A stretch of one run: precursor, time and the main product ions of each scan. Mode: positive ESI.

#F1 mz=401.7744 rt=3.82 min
strong (>30%): 251.1593 166.0689 110.0795 229.1645 364.2466 223.1653
medium (5-30%): 234.1348 261.1447 376.2109 70.0736 243.1416 178.1441 183.1579 86.1053

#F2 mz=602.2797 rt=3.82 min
strong (>30%): 217.1426 245.1371 340.1442
medium (5-30%): 229.1636 116.0783 70.0734 183.1577 360.2032 263.1490 167.0893 337.2332 329.1935 218.1462 136.0842

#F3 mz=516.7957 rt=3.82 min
strong (>30%): 245.1257 120.0885 342.1919 110.0793 217.1417 70.0738 116.0789 171.1580 455.2791 246.1280
medium (5-30%): 229.1645 171.0851 343.1963 195.1213

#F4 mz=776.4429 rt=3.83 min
strong (>30%): 245.1225 583.3387
medium (5-30%): 230.1226 725.4374 296.2068 455.2770 246.1259 584.3411 331.1712 197.1372 342.1911 707.4246 726.4398 626.3677

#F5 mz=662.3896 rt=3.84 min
strong (>30%): 245.1226
medium (5-30%): 397.2557 298.1859 496.3252 583.3389 455.2784 342.1921 246.1262 70.0736 296.2063 199.1161 584.3400 86.1045 229.1630

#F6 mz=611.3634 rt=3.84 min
strong (>30%): 245.1229
medium (5-30%): 296.2066 197.1372 583.3387 342.1917 455.2769 169.1417 395.2766 246.1258 70.0736 201.1315 492.3300 86.1046 120.0885

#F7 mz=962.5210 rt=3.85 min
strong (>30%): 548.2847 962.5215 792.4114 326.1816 229.1633 326.2173 793.4191 245.1318 227.1115 740.4147
medium (5-30%): 230.1222 549.2877 570.3062 244.1378

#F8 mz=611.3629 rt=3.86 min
strong (>30%): 245.1223 296.2065
medium (5-30%): 197.1368 342.1911 583.3377 455.2776 169.1416 395.2765 70.0736 246.1261 120.0888 427.2808 584.3401 492.3296

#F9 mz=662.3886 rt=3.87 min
strong (>30%): 245.1227
medium (5-30%): 496.3255 397.2564 298.1858 583.3375 229.1638 244.1383 455.2780 70.0735 246.1258 342.1910 199.1161 86.1040 296.2068

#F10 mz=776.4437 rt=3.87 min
strong (>30%): 245.1226 229.1637 583.3381 230.1225
medium (5-30%): 244.1385 183.1577 211.1527 725.4373 296.2058 331.1713 455.2778 246.1261 584.3383 774.4428

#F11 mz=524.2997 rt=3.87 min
strong (>30%): 310.1652 282.1695 215.1473 225.1481 411.2117 169.0843 395.2401 229.1635 181.1049 70.0733 130.0737
medium (5-30%): 110.0787 116.0788 266.1365

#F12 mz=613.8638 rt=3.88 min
strong (>30%): 245.1229 197.1370
medium (5-30%): 296.2062 583.3376 342.1910 455.2782 169.1416 70.0736 395.2758 120.0887 246.1260 229.1630 427.2829 283.1173

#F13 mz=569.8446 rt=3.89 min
strong (>30%): 245.1243 455.2780 229.1637 342.1912 227.1116 185.1733 213.1689 217.1427 120.0890 70.0735 358.2158 171.1575 199.1163 427.2824

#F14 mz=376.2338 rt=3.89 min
strong (>30%): 174.1362 263.1489 106.0728 231.1584
medium (5-30%): 118.0727 217.1429 175.1392 91.0622 264.1486 259.1534
weak (<5%): 132.0881 167.0909

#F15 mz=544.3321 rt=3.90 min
strong (>30%): 155.0900 229.1638 127.0943 116.0783 110.0793 183.1581 348.2128 70.0737 251.1595
medium (5-30%): 211.1523 461.3015 287.1534 217.1423 86.1053

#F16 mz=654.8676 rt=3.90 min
strong (>30%): 229.1640 244.1380 183.1568 211.1523 70.0732
medium (5-30%): 169.1431 110.0802 245.1277 230.1677 116.0795 136.0842 326.2171 197.1352 227.1128

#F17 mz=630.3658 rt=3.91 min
strong (>30%): 229.1637
medium (5-30%): 70.0736 183.1577 187.1158 211.1537 230.1669 245.1304 244.1375 110.0787 231.1321 217.1435 255.1179 259.1283 116.0778

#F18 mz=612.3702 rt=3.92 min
strong (>30%): 199.1525 171.1576 344.1921 583.3380 227.1116 342.1911 455.2770 199.1170 245.1343
medium (5-30%): 229.1275 584.3405 120.0883 427.2826 472.3043

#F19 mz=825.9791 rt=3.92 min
strong (>30%): 344.1924 583.3380 725.4365 227.1115
medium (5-30%): 230.1228 331.1721 296.2070 726.4393 707.4255 345.1955 626.3662 584.3412 199.1165 455.2771

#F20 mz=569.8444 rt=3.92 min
strong (>30%): 229.1629 245.1238 455.2797 70.0740 342.1928 217.1430 171.1565 86.1049
medium (5-30%): 120.0885 227.1109 472.3013 185.1747 213.1687 72.0891

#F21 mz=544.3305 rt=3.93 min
strong (>30%): 229.1634 155.0897 116.0775 127.0949 110.0787 183.1570 70.0741 348.2127 120.0889
medium (5-30%): 461.2981 279.1530 86.1045 392.2411 211.1533

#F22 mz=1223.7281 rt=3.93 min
strong (>30%): 926.5190 1223.7311 880.5480 583.3386 927.5219
medium (5-30%): 881.5509 752.4875 455.2752 584.3405 344.1927 928.5250 472.2531 342.1904 1025.5907

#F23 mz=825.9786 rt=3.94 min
strong (>30%): 344.1922 583.3381 725.4358 227.1115 230.1232
medium (5-30%): 296.2067 331.1717 584.3405 345.1952 199.1161 707.4264 455.2765 626.3663 726.4406

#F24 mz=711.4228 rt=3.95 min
strong (>30%): 344.1921 227.1114 583.3380 397.2557 199.1165 496.3257
medium (5-30%): 298.1859 345.1948 229.1273 455.2769 584.3416 342.1915 247.1375 497.3285

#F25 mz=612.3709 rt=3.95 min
strong (>30%): 199.1527 229.1637 344.1933 171.1580 227.1117 583.3373 245.1288 70.0737 342.1933 455.2757 199.1162 197.1371 183.1564 217.1427

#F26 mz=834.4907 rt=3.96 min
strong (>30%): 344.1927 583.3368 245.1238 725.4370 230.1225 227.1118 229.1628 244.1373
medium (5-30%): 331.1731 455.2773 584.3390 296.2059 726.4363 199.1162

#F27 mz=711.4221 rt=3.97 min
strong (>30%): 344.1922 227.1114 199.1162 397.2547 583.3368 496.3253
medium (5-30%): 298.1854 229.1272 455.2774 345.1949 342.1909 584.3420 245.1267 70.0735

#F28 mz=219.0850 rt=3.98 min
strong (>30%): 132.0521 130.0731
medium (5-30%): 146.0680 158.0685 157.0834 174.0660 156.0532 128.0570 145.0822 131.0777 173.0808 155.0699
weak (<5%): 104.0584 118.0731

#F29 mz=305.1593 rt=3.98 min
strong (>30%): 132.0520 158.0680 130.0729 219.0857 157.0839
medium (5-30%): 175.0944 174.0625 146.0677 173.0791 243.1592 198.1357 159.0722 186.1365 172.1216

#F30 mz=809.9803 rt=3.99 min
strong (>30%): 360.2019 263.1482
medium (5-30%): 361.2051 229.1622 186.1318 638.3664 244.1378 264.1530 200.1476 344.1920 211.1519 326.2173 700.9114 245.1245

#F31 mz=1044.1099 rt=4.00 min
strong (>30%): 245.1222 827.4487 583.3379
medium (5-30%): 828.4510 246.1252 584.3416 455.2764 1032.6305 342.1909 355.1705 638.3665 373.1823 865.4968 829.4545

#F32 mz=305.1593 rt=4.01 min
strong (>30%): 158.0677 132.0528 130.0735 157.0835 219.0843
medium (5-30%): 174.0637 159.0715 175.0950 146.0682 173.0796 202.0611 243.1579 186.1369 201.0737

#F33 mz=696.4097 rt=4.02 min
strong (>30%): 245.1229 200.1483 583.3376
medium (5-30%): 342.1911 455.2769 638.3636 70.0734 120.0883 246.1247 584.3407 228.1438 229.1623 155.1265 217.1411

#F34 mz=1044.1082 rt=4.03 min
strong (>30%): 245.1224 827.4485 583.3380
medium (5-30%): 828.4523 584.3402 246.1252 455.2773 342.1917 1032.6328 638.3667 355.1715 373.1829 865.4973 472.3047

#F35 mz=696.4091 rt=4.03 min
strong (>30%): 245.1227 200.1477
medium (5-30%): 583.3385 342.1912 638.3679 455.2764 584.3395 70.0738 228.1434 246.1253 409.2558 120.0886 427.2824 229.1606

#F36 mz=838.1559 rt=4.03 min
strong (>30%): 245.1224 583.3373
medium (5-30%): 653.3771 827.4472 453.2571 584.3409 340.1727 455.2764 246.1257 342.1908 638.3673 226.1281 828.4532 197.1371

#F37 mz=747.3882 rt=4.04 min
strong (>30%): 233.1373 261.1323 376.1971
medium (5-30%): 469.2548 229.1631 234.1395 70.0729 372.2010 377.1997 344.1937 279.1437 86.1044 262.1359 116.0783

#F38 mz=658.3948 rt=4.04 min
strong (>30%): 245.1235 583.3376
medium (5-30%): 229.1644 455.2771 342.1919 217.1414 344.1906 70.0737 227.1115 183.1575 211.1536 120.0884 246.1272 427.2788

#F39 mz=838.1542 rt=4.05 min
strong (>30%): 245.1221 583.3378
medium (5-30%): 827.4500 653.3750 340.1725 453.2574 455.2770 342.1904 584.3403 246.1260 638.3651 226.1276 70.0732 472.3049

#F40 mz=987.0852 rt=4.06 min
strong (>30%): 245.1223 583.3369
medium (5-30%): 827.4480 246.1249 584.3419 828.4507 455.2770 342.1897 229.1635 751.4512 355.1710 472.3008 344.1910 373.1813

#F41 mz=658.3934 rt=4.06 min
strong (>30%): 245.1226
medium (5-30%): 229.1641 583.3365 70.0736 342.1910 455.2755 120.0880 227.1117 217.1418 344.1906 211.1521 197.1358 183.1579 584.3352

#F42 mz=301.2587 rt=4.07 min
strong (>30%): 84.0887 130.0939 129.1104
medium (5-30%): 147.1199 301.2598 85.1082 85.0904 131.0970
weak (<5%): 95.0929 148.1232 81.0783

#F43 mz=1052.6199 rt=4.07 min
strong (>30%): 245.1223 583.3361 827.4489
medium (5-30%): 828.4523 584.3404 455.2790 246.1250 1032.6301 344.1913 342.1930 355.1715 373.1825 638.3682 829.4551

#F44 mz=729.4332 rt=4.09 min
strong (>30%): 344.1916 200.1476 583.3361 227.1117 455.2761 638.3665 342.1902 228.1429 199.1159
medium (5-30%): 584.3418 229.1274 245.1320 472.3022 155.1252

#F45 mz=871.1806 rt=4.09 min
strong (>30%): 344.1919 583.3376
medium (5-30%): 653.3762 227.1118 453.2567 340.1714 455.2766 345.1950 638.3641 584.3401 342.1912 199.1163 226.1271 654.3809

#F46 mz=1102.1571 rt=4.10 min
strong (>30%): 344.1917 926.5182
medium (5-30%): 583.3370 927.5206 345.1943 227.1115 472.2519 584.3400 1032.6313 455.2771 928.5231 865.4968 245.1228 638.3658

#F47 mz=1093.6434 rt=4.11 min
strong (>30%): 344.1917 926.5192 583.3373
medium (5-30%): 927.5217 227.1115 345.1951 584.3410 1032.6320 472.2531 638.3654 455.2759 199.1158 342.1913 865.4969

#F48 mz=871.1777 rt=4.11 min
strong (>30%): 344.1914 583.3374 227.1111 653.3760
medium (5-30%): 453.2575 340.1714 584.3405 455.2766 345.1949 342.1907 199.1160 638.3660 654.3777 226.1271

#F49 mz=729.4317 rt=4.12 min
strong (>30%): 344.1920 200.1477 583.3376 227.1112 342.1912 455.2766 199.1159 638.3651
medium (5-30%): 229.1633 584.3409 228.1418 229.1277 70.0735 345.1957

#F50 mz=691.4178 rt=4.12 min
strong (>30%): 344.1911 583.3379 342.1924 229.1635 455.2784 199.1159 227.1118 245.1366 70.0734 211.1525 120.0878 285.2064 183.1560 584.3388

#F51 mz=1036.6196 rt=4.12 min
strong (>30%): 344.1917
medium (5-30%): 583.3383 926.5202 227.1105 345.1948 927.5219 584.3418 455.2775 342.1914 751.4533 229.1267 199.1160 472.2523 454.2409

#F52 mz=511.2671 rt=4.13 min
strong (>30%): 227.1263 255.1216
medium (5-30%): 283.1164 228.1294 256.1244 130.0725 229.1625
weak (<5%): 284.1202 70.0735

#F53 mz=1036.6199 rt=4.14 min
strong (>30%): 344.1912
medium (5-30%): 583.3376 926.5165 227.1111 345.1950 927.5193 342.1905 472.2516 584.3394 455.2768 199.1155 751.4516 229.1272 454.2408

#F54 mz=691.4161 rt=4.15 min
strong (>30%): 583.3364 229.1636 344.1919 245.1250 227.1109 183.1570 342.1906 455.2761 584.3407 244.1388 211.1519 472.3028 199.1136 363.2131

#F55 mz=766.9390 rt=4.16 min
strong (>30%): 409.2188 344.1913 508.2883 583.3371 381.2234 310.1493 169.1415 227.1110 455.2759
medium (5-30%): 584.3390 342.1909 410.2224 480.2927 509.2909

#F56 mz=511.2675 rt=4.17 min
strong (>30%): 227.1261 255.1212
medium (5-30%): 256.1244 283.1160 229.1647 228.1286 130.0727 70.0746 342.1883
weak (<5%): 245.1223 116.0778 110.0802 183.1579

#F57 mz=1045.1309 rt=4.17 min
strong (>30%): 344.1907 245.1217 583.3362 926.5179
medium (5-30%): 227.1105 827.4468 584.3398 345.1937 927.5207 455.2779 342.1908 828.4511 472.3003 472.2513

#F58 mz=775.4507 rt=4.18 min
strong (>30%): 344.1905 409.2191 508.2881 583.3347 381.2223 227.1107 169.1419 310.1483 584.3384 229.1613 324.1060 607.3569
medium (5-30%): 509.2919 455.2756

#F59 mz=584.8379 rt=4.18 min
strong (>30%): 230.1221 303.2148 331.2115 183.1566 229.1632
medium (5-30%): 337.2340 231.1295 70.0724 245.1327 120.0895 217.1410 140.1500 259.1284 204.1455

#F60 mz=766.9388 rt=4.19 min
strong (>30%): 409.2182 344.1914 583.3375 508.2879 381.2240 245.1247 227.1112 169.1409 310.1476 342.1911 455.2746
medium (5-30%): 229.1638 607.3596 509.2911

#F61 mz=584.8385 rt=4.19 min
strong (>30%): 230.1215 303.2162 231.1318 331.2089 183.1572 259.1268
medium (5-30%): 211.1522 217.1394 229.1615 337.2310 140.1516 155.0898 399.2156 70.0723

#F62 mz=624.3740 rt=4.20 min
strong (>30%): 622.0419
medium (5-30%): 540.0176
weak (<5%): 229.1630

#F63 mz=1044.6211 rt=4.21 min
strong (>30%): 344.1918 245.1207 583.3365
medium (5-30%): 926.5170 827.4475 584.3392 227.1100 345.1926 927.5223 455.2782 229.1628 342.1911 246.1256 472.3021

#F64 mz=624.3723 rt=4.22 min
strong (>30%): 622.0419
medium (5-30%): 540.0176

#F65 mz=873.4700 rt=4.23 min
strong (>30%): 527.2944 344.1915 229.1626 583.3346
medium (5-30%): 528.2977 227.1112 873.4709 455.2774 245.1236 342.1909 347.1872 653.3736 340.1711 584.3414

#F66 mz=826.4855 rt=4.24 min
strong (>30%): 344.1913 239.1833 588.3147
medium (5-30%): 483.3061 227.1103 211.1886 336.2373 345.1949 589.3181 826.4901 140.1509 245.1347 217.1419 229.1631

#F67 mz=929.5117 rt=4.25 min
strong (>30%): 344.1903 229.1620 326.2168 245.1227 227.1105
medium (5-30%): 583.3345 345.1958 230.1240 244.1368 926.5129 229.1254 215.1446 439.3032 584.3346

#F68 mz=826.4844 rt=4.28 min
strong (>30%): 344.1910 239.1833 588.3143 227.1109
medium (5-30%): 229.1614 345.1951 483.3064 583.3368 245.1257 589.3195 826.4858 211.1884 217.1388 710.4389

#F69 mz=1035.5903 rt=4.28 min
strong (>30%): 245.1216 583.3367 344.1923
medium (5-30%): 827.4481 584.3394 1032.6311 455.2764 638.3646 229.1639 227.1114 828.4548 342.1889 926.5261 246.1251

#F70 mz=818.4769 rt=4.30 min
strong (>30%): 344.1908 227.1100
medium (5-30%): 583.3364 229.1627 710.4401 229.1260 245.1269 199.1148 345.1918 211.1513 230.1209 455.2719 584.3417 244.1360

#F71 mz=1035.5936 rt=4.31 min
strong (>30%): 245.1216 583.3371 344.1907 827.4456
medium (5-30%): 638.3622 828.4476 229.1615 584.3378 1032.6302 455.2753 227.1098 926.5184 246.1245 1033.6324

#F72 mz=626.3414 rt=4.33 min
strong (>30%): 623.0446
medium (5-30%): 624.0458 229.1624 273.1432 183.1576 541.0222 301.1390 211.1526 622.0424
weak (<5%): 283.1384 559.0301

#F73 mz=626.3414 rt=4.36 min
strong (>30%): 623.0441
medium (5-30%): 624.0455 229.1621 541.0186 273.1435 282.1523 622.0424 183.1568
weak (<5%): 301.1369 479.0053

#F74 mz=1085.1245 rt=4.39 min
strong (>30%): 344.1904 583.3335 926.5130
medium (5-30%): 1083.5695 227.1097 927.5165 1032.6255 638.3636 345.1922 584.3376 1033.6227 342.1888 848.4606 229.1645

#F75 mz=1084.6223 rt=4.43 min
strong (>30%): 344.1907 583.3362 926.5164
medium (5-30%): 345.1956 227.1104 927.5204 229.1632 584.3346 823.4364 245.1244 638.3639 365.2274 380.1934 1032.6218

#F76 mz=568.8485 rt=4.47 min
strong (>30%): 310.0907 282.0975 230.1215
medium (5-30%): 264.0861 110.0801 215.1451 213.0927 229.1650 226.1229 468.2598 129.1085 136.0823 339.2136 311.0976

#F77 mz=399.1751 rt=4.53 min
strong (>30%): 266.1359
medium (5-30%): 185.0774 248.1254 267.1411 213.0735 70.0733
weak (<5%): 294.1321 195.0614

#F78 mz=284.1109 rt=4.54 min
strong (>30%): 185.0788 167.0682
medium (5-30%): 213.0742 238.1044 186.0806 140.0574
weak (<5%): 168.0715

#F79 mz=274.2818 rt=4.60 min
strong (>30%): 274.2809
medium (5-30%): 256.2707 88.0829
weak (<5%): 230.2576

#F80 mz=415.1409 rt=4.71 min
strong (>30%): 199.0824 171.0508
medium (5-30%): 200.0857 256.1054 181.0717 172.0550 239.1257 182.0695 143.0564
weak (<5%): 257.1059

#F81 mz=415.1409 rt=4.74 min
strong (>30%): 171.0511 199.0825
medium (5-30%): 200.0862 256.1036 181.0714 172.0545 239.1244
weak (<5%): 182.0688 210.0873

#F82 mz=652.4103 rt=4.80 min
strong (>30%): 244.1366 298.1739 326.1705 211.1502
medium (5-30%): 183.1555 231.0935 245.1371 326.2115 197.1342 310.2189 299.1809 327.1656 116.0767 314.1819

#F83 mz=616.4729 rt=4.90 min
strong (>30%): 540.0161 117.0983 477.9981 558.0284 175.1404
medium (5-30%): 455.9966 393.9815 476.0042 351.9673 233.1819 70.0712 413.9838 415.9769 129.1125

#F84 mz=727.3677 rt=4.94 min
strong (>30%): 374.1693 402.1631 183.1565 211.1519
medium (5-30%): 326.2163 375.1704 499.2204 403.1650 307.0888 116.0767 212.1556 327.2170 229.1602
weak (<5%): 129.1097

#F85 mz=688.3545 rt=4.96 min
strong (>30%): 335.1586 363.1549 183.1561 211.1509
medium (5-30%): 268.0778 326.2145 460.2047 336.1614 116.0787 364.1586 229.1616 184.1605 461.2081 212.1554

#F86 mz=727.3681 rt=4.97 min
strong (>30%): 374.1700 402.1642 211.1506
medium (5-30%): 183.1549 375.1738 326.2138 403.1686 307.0854 499.2135 116.0792 229.1588 212.1559
weak (<5%): 327.2168 308.0911

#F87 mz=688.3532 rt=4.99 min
strong (>30%): 335.1590 363.1534 183.1553 211.1517 268.0775 326.2149
medium (5-30%): 229.1615 460.2093 364.1533 212.1528 336.1600 116.0771 184.1565 461.2089

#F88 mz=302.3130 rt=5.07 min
strong (>30%): 302.3139
medium (5-30%): 284.3060 106.0918 88.0843

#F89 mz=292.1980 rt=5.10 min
strong (>30%): 120.0872
medium (5-30%): 166.0930 121.0895
weak (<5%): 149.0455

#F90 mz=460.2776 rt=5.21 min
strong (>30%): 119.0924 135.0867
medium (5-30%): 107.0923 136.0889 120.0949 129.0618 147.0707 281.1463
weak (<5%): 154.1690

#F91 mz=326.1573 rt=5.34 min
strong (>30%): 185.0773 167.0676 280.1495
medium (5-30%): 213.0709 186.0822 168.0736 195.0591
weak (<5%): 212.0881 244.1349

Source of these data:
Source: Staphylococcus aureus
Instrument: maXis
Preparation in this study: Untargeted reversed-phase C18 HRLC-MS/MS on a maXis instrument.
Medium: RPMI
Method: RP-C18 untargeted LC-MS/MS, maXis
Study: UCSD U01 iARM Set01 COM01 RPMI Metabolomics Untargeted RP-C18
